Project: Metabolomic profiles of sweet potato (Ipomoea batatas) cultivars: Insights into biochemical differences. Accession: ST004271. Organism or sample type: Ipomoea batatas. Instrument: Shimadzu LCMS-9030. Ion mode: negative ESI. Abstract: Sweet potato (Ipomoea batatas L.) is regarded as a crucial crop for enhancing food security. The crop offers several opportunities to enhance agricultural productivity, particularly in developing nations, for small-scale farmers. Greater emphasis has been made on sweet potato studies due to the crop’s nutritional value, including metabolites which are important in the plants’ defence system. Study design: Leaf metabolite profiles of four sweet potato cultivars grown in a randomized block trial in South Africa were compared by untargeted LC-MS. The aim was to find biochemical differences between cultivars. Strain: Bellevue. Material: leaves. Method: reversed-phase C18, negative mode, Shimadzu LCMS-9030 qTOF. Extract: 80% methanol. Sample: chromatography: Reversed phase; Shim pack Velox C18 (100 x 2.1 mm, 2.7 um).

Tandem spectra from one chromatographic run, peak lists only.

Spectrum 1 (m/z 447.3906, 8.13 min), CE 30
167.0114, 7;
279.2333, 100

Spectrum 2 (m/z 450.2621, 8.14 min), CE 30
169.0178, 8;
279.2356, 16;
280.2357, 69;
281.2412, 52;
282.2425, 100

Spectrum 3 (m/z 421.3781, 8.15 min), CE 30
110.9849, 45;
152.9956, 10;
167.0112, 15;
185.0219, 100;
253.2173, 9

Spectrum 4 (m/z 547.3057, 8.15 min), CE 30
100.9329, 9;
110.9853, 17;
163.8966, 17;
164.9051, 99;
167.0109, 32;
178.8844, 17;
178.9204, 18;
179.8924, 10;
193.9076, 78;
194.9157, 69;
210.9113, 10;
236.9271, 13;
248.9249, 11;
249.9357, 13;
250.9407, 15;
266.9367, 17;
379.1595, 10;
379.2864, 100;
435.1861, 12;
499.1592, 9;
511.1576, 17;
529.1695, 17

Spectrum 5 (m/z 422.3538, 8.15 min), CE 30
110.9849, 59;
152.9962, 11;
167.0111, 12;
185.0224, 100;
186.0259, 29;
254.2209, 8

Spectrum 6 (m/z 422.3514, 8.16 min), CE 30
110.9847, 52;
111.9889, 6;
152.9958, 12;
167.0109, 15;
168.0136, 5;
185.0224, 100;
186.0257, 32;
253.2176, 4;
254.2209, 10

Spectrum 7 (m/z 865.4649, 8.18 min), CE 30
185.0220, 39;
253.2175, 18;
421.2368, 100;
865.4683, 30

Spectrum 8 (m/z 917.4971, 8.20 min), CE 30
279.2337, 35;
447.2531, 100;
917.4963, 34

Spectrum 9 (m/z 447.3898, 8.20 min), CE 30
167.0113, 7;
279.2333, 100

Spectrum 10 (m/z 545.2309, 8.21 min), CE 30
110.9839, 6;
167.0098, 8;
279.2332, 100;
447.2544, 12

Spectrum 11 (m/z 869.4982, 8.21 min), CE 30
185.0229, 27;
253.2178, 15;
279.2336, 35;
421.2370, 75;
447.2530, 100

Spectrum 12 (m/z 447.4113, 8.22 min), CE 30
167.0112, 7;
279.2332, 100

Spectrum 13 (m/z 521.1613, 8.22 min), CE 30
100.9334, 13;
110.9862, 14;
116.9290, 11;
162.8897, 7;
162.9259, 8;
164.9045, 100;
164.9941, 10;
178.8835, 13;
178.9208, 31;
179.8920, 8;
193.9074, 91;
194.9156, 59;
204.9371, 9;
206.9146, 12;
220.9303, 15;
236.9261, 20;
249.9338, 8;
250.9417, 37;
266.9372, 22;
353.1415, 6;
409.1606, 8;
521.1631, 24

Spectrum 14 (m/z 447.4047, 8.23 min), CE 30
167.0113, 7;
279.2332, 100

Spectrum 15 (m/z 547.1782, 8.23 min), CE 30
110.9852, 19;
116.9286, 8;
151.0161, 12;
164.9049, 100;
164.9964, 11;
167.0113, 24;
178.9207, 24;
193.9082, 100;
194.9158, 61;
204.9371, 12;
236.9270, 20;
249.9353, 20;
250.9414, 28;
252.9230, 9;
266.9383, 26;
363.1629, 10;
379.1599, 15;
379.2867, 87;
499.1563, 15;
511.1573, 17;
529.1656, 23;
547.1775, 33

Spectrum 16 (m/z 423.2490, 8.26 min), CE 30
110.9849, 4;
185.0227, 8;
255.2329, 100

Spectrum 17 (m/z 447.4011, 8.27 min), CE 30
167.0111, 7;
279.2331, 100

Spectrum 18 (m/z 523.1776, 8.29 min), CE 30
116.9300, 32;
164.9093, 46;
178.8840, 62;
178.9241, 21;
193.9093, 72;
194.9154, 35;
210.9091, 46;
249.9349, 25;
252.9223, 18;
255.2341, 37;
267.9438, 23;
523.1774, 100

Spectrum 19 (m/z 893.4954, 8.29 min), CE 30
255.2341, 56;
279.2338, 29;
423.2528, 75;
447.2538, 100;
448.2549, 18;
449.2585, 8;
893.4903, 87

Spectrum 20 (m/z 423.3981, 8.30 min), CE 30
255.2330, 100

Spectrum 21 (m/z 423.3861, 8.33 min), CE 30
255.2332, 100

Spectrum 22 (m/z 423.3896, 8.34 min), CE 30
255.2332, 100

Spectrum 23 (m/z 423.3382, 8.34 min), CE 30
255.2333, 100

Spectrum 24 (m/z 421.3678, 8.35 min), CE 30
110.9852, 42;
152.9957, 9;
167.0113, 17;
185.0219, 100;
253.2174, 8

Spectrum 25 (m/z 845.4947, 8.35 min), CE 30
185.0225, 28;
253.2178, 16;
255.2328, 70;
421.2368, 80;
423.2520, 100

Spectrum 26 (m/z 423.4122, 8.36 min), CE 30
255.2332, 100

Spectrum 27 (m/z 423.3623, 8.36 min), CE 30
255.2332, 100

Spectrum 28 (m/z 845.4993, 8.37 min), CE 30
167.0127, 6;
185.0226, 33;
253.2187, 12;
255.2325, 61;
421.2377, 100;
423.2517, 99

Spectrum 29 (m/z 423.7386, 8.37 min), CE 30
255.2336, 52;
256.2364, 100

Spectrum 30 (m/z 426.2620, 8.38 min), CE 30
255.2328, 24;
256.2357, 100;
257.2393, 39;
258.2413, 91

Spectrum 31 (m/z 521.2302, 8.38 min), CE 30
255.2331, 100;
423.2529, 7

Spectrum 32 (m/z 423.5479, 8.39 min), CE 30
255.2331, 100

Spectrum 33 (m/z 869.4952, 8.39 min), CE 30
255.2333, 52;
423.2529, 100;
869.4968, 45

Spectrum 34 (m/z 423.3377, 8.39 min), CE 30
255.2332, 100

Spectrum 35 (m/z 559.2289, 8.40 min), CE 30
255.2329, 100;
423.2515, 27

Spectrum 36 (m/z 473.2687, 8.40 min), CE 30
185.0230, 6;
305.2488, 100;
423.2524, 4

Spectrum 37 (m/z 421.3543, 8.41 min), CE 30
110.9850, 41;
152.9955, 11;
167.0110, 15;
185.0222, 100;
253.2189, 9

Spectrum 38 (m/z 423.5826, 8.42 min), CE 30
255.2332, 100

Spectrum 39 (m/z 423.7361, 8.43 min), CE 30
255.2330, 55;
256.2364, 100

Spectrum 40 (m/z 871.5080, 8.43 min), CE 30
255.2334, 93;
256.2345, 41;
257.9349, 8;
279.2347, 41;
423.2540, 83;
424.2565, 34;
425.2604, 32;
447.2527, 100;
447.8100, 19;
871.5017, 68

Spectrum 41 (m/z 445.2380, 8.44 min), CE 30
167.0144, 16;
277.2197, 100

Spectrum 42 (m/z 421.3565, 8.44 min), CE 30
110.9850, 51;
152.9957, 16;
167.0107, 19;
185.0220, 100;
253.2183, 16

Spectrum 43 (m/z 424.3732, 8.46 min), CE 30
255.2328, 26;
256.2365, 100

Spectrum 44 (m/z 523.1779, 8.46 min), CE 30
164.9045, 65;
178.8855, 64;
178.9220, 19;
193.9096, 55;
194.9155, 36;
196.8947, 18;
210.9122, 26;
218.9178, 16;
249.9328, 23;
252.9207, 18;
255.2344, 23;
266.9396, 31;
267.9469, 23;
523.1796, 100

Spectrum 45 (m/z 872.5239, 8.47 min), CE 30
100.9334, 46;
130.9442, 100;
255.2300, 6

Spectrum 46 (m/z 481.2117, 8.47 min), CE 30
255.2325, 100

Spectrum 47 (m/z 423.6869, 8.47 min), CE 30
255.2332, 100;
256.2360, 25

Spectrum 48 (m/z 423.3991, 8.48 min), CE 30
255.2331, 100

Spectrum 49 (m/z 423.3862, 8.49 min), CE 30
255.2332, 100

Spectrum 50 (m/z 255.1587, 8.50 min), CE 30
121.0805, 100

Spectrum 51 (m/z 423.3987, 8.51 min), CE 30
255.2332, 100

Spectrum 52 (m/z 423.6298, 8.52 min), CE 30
255.2332, 100;
256.2371, 5

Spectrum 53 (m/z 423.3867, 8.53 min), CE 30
255.2331, 100

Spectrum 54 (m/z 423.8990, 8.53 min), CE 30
255.2329, 28;
256.2364, 100

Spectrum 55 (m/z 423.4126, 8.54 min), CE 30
255.2332, 100

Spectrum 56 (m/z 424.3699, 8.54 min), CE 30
255.2332, 25;
256.2367, 100

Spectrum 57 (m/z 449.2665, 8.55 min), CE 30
281.2490, 100

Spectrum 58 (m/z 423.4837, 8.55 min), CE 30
255.2332, 100

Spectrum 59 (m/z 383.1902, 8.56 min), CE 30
116.9278, 100;
276.1711, 14

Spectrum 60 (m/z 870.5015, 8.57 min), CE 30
255.2332, 51;
256.2377, 24;
423.2532, 79;
424.2555, 100;
870.4999, 65
